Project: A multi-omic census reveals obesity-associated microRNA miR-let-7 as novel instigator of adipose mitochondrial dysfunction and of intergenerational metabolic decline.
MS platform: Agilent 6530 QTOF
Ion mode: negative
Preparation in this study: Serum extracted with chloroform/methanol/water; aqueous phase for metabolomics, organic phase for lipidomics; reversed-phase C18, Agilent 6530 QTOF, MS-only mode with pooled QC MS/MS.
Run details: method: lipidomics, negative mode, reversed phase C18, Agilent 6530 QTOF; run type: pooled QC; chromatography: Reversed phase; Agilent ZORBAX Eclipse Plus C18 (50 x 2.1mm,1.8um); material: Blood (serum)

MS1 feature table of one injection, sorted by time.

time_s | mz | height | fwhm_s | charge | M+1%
52 | 337.210 | 2.8e3 | 10 | - | -
52 | 1186.149 | 2.4e3 | 5 | - | -
52 | 1214.179 | 1.8e3 | 5 | - | -
52 | 483.272 | 1.3e3 | 9 | - | -
53 | 1051.945 | 2.2e3 | 5 | - | -
53 | 1077.984 | 1.3e3 | 3 | - | -
53 | 1116.141 | 1.8e3 | 3 | - | -
54 | 1092.138 | 3.1e3 | 4 | - | -
54 | 335.146 | 2.4e3 | 7 | - | -
54 | 183.140 | 1.9e3 | 7 | - | -
54 | 645.384 | 1.8e3 | 10 | - | -
55 | 689.177 | 2.6e3 | 9 | - | -
55 | 570.337 | 1.9e3 | 4 | - | -
55 | 621.002 | 1.3e3 | 5 | 3 | 106
55 | 469.288 | 1.2e3 | 4 | - | -
55 | 195.141 | 3.2e3 | 7 | - | -
55 | 381.235 | 2.9e3 | 6 | - | -
55 | 353.213 | 2.3e3 | 4 | - | -
55 | 425.258 | 2.2e3 | 5 | - | -
55 | 277.142 | 1.7e3 | 3 | - | -
56 | 335.036 | 2.7e3 | 11 | - | -
56 | 601.353 | 2.5e3 | 10 | - | -
56 | 267.199 | 2.0e3 | 5 | - | -
56 | 539.000 | 1.8e3 | 10 | - | -
56 | 689.405 | 1.6e3 | 5 | - | -
56 | 528.295 | 1.5e3 | 2 | - | -
56 | 217.163 | 1.3e3 | 4 | - | -
56 | 710.329 | 1.2e3 | 3 | - | -
56 | 624.333 | 1.2e3 | 5 | - | -
56 | 118.972 | 1.1e3 | 7 | - | -
56 | 483.136 | 1.1e3 | 2 | - | -
56 | 469.031 | 3.1e3 | 13 | - | -
56 | 545.017 | 2.4e3 | 14 | - | -
56 | 373.019 | 2.3e3 | 6 | - | -
56 | 777.491 | 1.8e3 | 7 | - | -
56 | 359.008 | 1.6e3 | 4 | - | -
56 | 422.136 | 1.6e3 | 7 | - | -
56 | 551.034 | 1.5e3 | 4 | - | -
56 | 417.037 | 1.4e3 | 7 | - | -
56 | 543.302 | 1.3e3 | 2 | 1 | 53
56 | 255.014 | 1.3e3 | 4 | - | -
56 | 474.265 | 1.2e3 | 3 | - | -
57 | 388.255 | 3.3e3 | 6 | - | -
57 | 116.974 | 3.1e3 | 13 | - | -
57 | 341.115 | 2.9e3 | 9 | - | -
57 | 329.020 | 1.5e3 | 9 | - | -
57 | 349.199 | 1.4e3 | 4 | - | -
57 | 526.307 | 1.3e3 | 6 | - | -
57 | 180.974 | 1.2e3 | 5 | - | -
57 | 276.995 | 2.6e3 | 9 | - | -
57 | 401.138 | 2.2e3 | 4 | - | -
57 | 509.290 | 1.9e3 | 7 | - | -
57 | 209.007 | 1.8e3 | 16 | - | -
57 | 377.225 | 1.3e3 | 3 | - | -
57 | 480.295 | 1.2e3 | 6 | - | -
58 | 253.034 | 3.3e3 | 17 | - | -
58 | 475.219 | 2.7e3 | 14 | - | -
58 | 496.293 | 1.5e3 | 9 | - | -
58 | 203.031 | 1.5e3 | 22 | - | -
58 | 674.410 | 1.4e3 | 6 | - | -
58 | 151.001 | 2.4e3 | 8 | - | -
58 | 653.302 | 2.3e3 | 8 | - | -
58 | 495.296 | 1.8e3 | 6 | - | -
58 | 298.250 | 1.6e3 | 4 | - | -
58 | 473.278 | 1.2e3 | 8 | - | -
58 | 185.046 | 1.1e3 | 6 | - | -
58 | 1071.662 | 1.1e3 | 5 | - | -
59 | 336.184 | 2.6e3 | 5 | - | -
59 | 101.007 | 2.6e3 | 4 | - | -
59 | 753.191 | 2.4e3 | 5 | - | -
59 | 450.265 | 2.1e3 | 6 | - | -
59 | 733.467 | 2.1e3 | 7 | 1 | 51
59 | 300.016 | 1.6e3 | 5 | - | -
59 | 824.361 | 1.6e3 | 7 | - | -
59 | 900.341 | 1.5e3 | 10 | - | -
59 | 219.005 | 1.5e3 | 26 | - | -
59 | 436.265 | 1.1e3 | 6 | - | -
59 | 221.024 | 2.4e3 | 5 | - | -
59 | 306.028 | 2.1e3 | 25 | - | -
59 | 181.011 | 2.1e3 | 29 | - | -
59 | 818.338 | 1.8e3 | 12 | 1 | 43
59 | 340.128 | 1.5e3 | 10 | - | -
59 | 186.042 | 1.3e3 | 19 | - | -
60 | 630.388 | 3.0e3 | 7 | - | -
60 | 224.027 | 2.5e3 | 17 | - | -
60 | 570.320 | 2.0e3 | 5 | - | -
60 | 202.037 | 1.4e3 | 6 | - | -
60 | 225.150 | 1.1e3 | 8 | - | -
60 | 510.302 | 1.1e3 | 5 | - | -
60 | 235.171 | 2.9e3 | 8 | - | -
60 | 209.156 | 2.6e3 | 5 | - | -
60 | 571.326 | 1.6e3 | 8 | - | -
60 | 818.463 | 1.1e3 | 7 | - | -
60 | 761.341 | 1.1e3 | 10 | - | -
61 | 563.332 | 2.2e3 | 5 | - | -
61 | 195.085 | 1.9e3 | 2 | - | -
61 | 451.272 | 1.7e3 | 8 | - | -
61 | 510.309 | 1.3e3 | 6 | - | -
61 | 173.079 | 1.2e3 | 4 | - | -
61 | 533.291 | 1.1e3 | 12 | - | -
61 | 568.331 | 3.1e3 | 12 | 1 | 58
61 | 283.035 | 2.6e3 | 20 | - | -
61 | 303.159 | 2.1e3 | 2 | - | -
61 | 419.278 | 1.9e3 | 5 | - | -
61 | 375.001 | 1.8e3 | 4 | - | -
61 | 212.101 | 1.7e3 | 13 | - | -
61 | 1080.003 | 1.3e3 | 5 | - | -
61 | 646.354 | 1.3e3 | 5 | - | -
62 | 237.152 | 3.1e3 | 5 | - | -
62 | 564.331 | 2.9e3 | 11 | 1 | 48
62 | 373.042 | 2.2e3 | 6 | 1 | 39
62 | 599.356 | 1.6e3 | 7 | - | -
62 | 598.347 | 1.6e3 | 10 | - | -
62 | 220.084 | 1.5e3 | 14 | - | -
62 | 128.037 | 1.4e3 | 21 | - | -
62 | 762.438 | 1.4e3 | 7 | - | -
62 | 616.329 | 1.1e3 | 6 | - | -
62 | 337.225 | 1.5e3 | 4 | - | -
62 | 267.156 | 1.4e3 | 4 | - | -
62 | 459.253 | 1.3e3 | 10 | - | -
62 | 455.253 | 1.1e3 | 5 | - | -
63 | 135.033 | 1.7e3 | 17 | - | -
63 | 303.003 | 1.6e3 | 33 | - | -
63 | 1261.679 | 1.4e3 | 9 | 1 | 74
63 | 817.202 | 1.1e3 | 6 | - | -
63 | 447.219 | 1.1e3 | 3 | - | -
63 | 173.045 | 1.1e3 | 3 | - | -
63 | 185.156 | 2.9e3 | 9 | - | -
63 | 638.368 | 2.4e3 | 9 | 1 | 54
63 | 1179.677 | 2.4e3 | 10 | 1 | 63
63 | 1617.007 | 1.7e3 | 5 | 1 | 64
63 | 183.008 | 1.5e3 | 19 | - | -
63 | 490.283 | 1.4e3 | 20 | - | -
63 | 295.213 | 1.4e3 | 3 | - | -
63 | 656.340 | 1.4e3 | 6 | - | -
63 | 690.421 | 1.2e3 | 8 | - | -
63 | 249.979 | 1.1e3 | 8 | - | -
64 | 292.030 | 2.9e3 | 9 | - | -
64 | 760.340 | 2.7e3 | 10 | - | -
64 | 589.364 | 1.9e3 | 7 | - | -
64 | 1641.004 | 1.4e3 | 5 | 1 | 91
64 | 632.358 | 3.0e3 | 4 | - | -
64 | 1203.678 | 1.9e3 | 9 | 1 | 85
64 | 774.443 | 1.6e3 | 7 | - | -
64 | 1043.609 | 1.6e3 | 5 | 1 | 59
64 | 1227.680 | 1.3e3 | 8 | 1 | 69
64 | 625.165 | 1.2e3 | 8 | - | -
65 | 662.363 | 2.7e3 | 11 | 1 | 28
65 | 425.236 | 2.7e3 | 6 | 1 | 33
65 | 299.260 | 2.4e3 | 3 | - | -
65 | 1169.678 | 1.8e3 | 7 | 1 | 61
65 | 800.421 | 1.6e3 | 5 | 1 | 49
65 | 603.620 | 1.4e3 | 2 | - | -
65 | 640.291 | 1.2e3 | 5 | - | -
65 | 561.308 | 1.2e3 | 7 | - | -
65 | 242.974 | 1.2e3 | 5 | - | -
65 | 708.353 | 3.2e3 | 10 | 1 | 59
65 | 221.156 | 3.2e3 | 11 | - | -
65 | 608.347 | 2.5e3 | 3 | 1 | 46
65 | 415.306 | 1.6e3 | 18 | - | -
65 | 1019.608 | 1.4e3 | 10 | 1 | 63
65 | 567.338 | 1.3e3 | 12 | - | -
65 | 633.350 | 1.2e3 | 4 | - | -
65 | 646.385 | 1.2e3 | 6 | - | -
66 | 605.350 | 3.2e3 | 8 | - | -
66 | 645.407 | 2.4e3 | 8 | - | -
66 | 121.033 | 1.7e3 | 11 | - | -
66 | 433.066 | 1.5e3 | 5 | - | -
66 | 203.036 | 1.2e3 | 3 | - | -
66 | 557.332 | 2.5e3 | 11 | - | -
66 | 766.357 | 2.3e3 | 10 | 1 | 34
66 | 730.414 | 2.0e3 | 7 | - | -
66 | 280.160 | 1.4e3 | 6 | - | -
66 | 239.129 | 1.3e3 | 3 | - | -
66 | 784.339 | 1.2e3 | 8 | - | -
67 | 305.217 | 3.0e3 | 14 | - | -
67 | 369.214 | 1.5e3 | 5 | - | -
67 | 469.028 | 1.4e3 | 4 | - | -
67 | 361.164 | 1.4e3 | 4 | - | -
67 | 663.368 | 1.2e3 | 10 | - | -
67 | 351.218 | 3.2e3 | 6 | - | -
67 | 674.392 | 3.0e3 | 7 | - | -
67 | 756.397 | 2.7e3 | 6 | 1 | 58
67 | 195.086 | 2.5e3 | 13 | - | -
67 | 321.223 | 2.3e3 | 4 | - | -
67 | 294.182 | 2.3e3 | 14 | - | -
67 | 300.012 | 1.7e3 | 33 | - | -
67 | 271.227 | 1.5e3 | 9 | - | -
67 | 311.171 | 1.4e3 | 14 | - | -
67 | 422.139 | 1.2e3 | 7 | - | -
67 | 433.222 | 1.2e3 | 8 | - | -
67 | 173.085 | 1.1e3 | 5 | - | -
68 | 309.178 | 3.0e3 | 20 | - | -
68 | 155.004 | 2.8e3 | 9 | - | -
68 | 239.065 | 2.8e3 | 9 | - | -
68 | 101.004 | 2.5e3 | 12 | - | -
68 | 225.012 | 2.4e3 | 8 | - | -
68 | 121.034 | 1.7e3 | 135 | - | -
68 | 421.160 | 1.7e3 | 10 | - | -
68 | 670.393 | 1.5e3 | 3 | 1 | 57
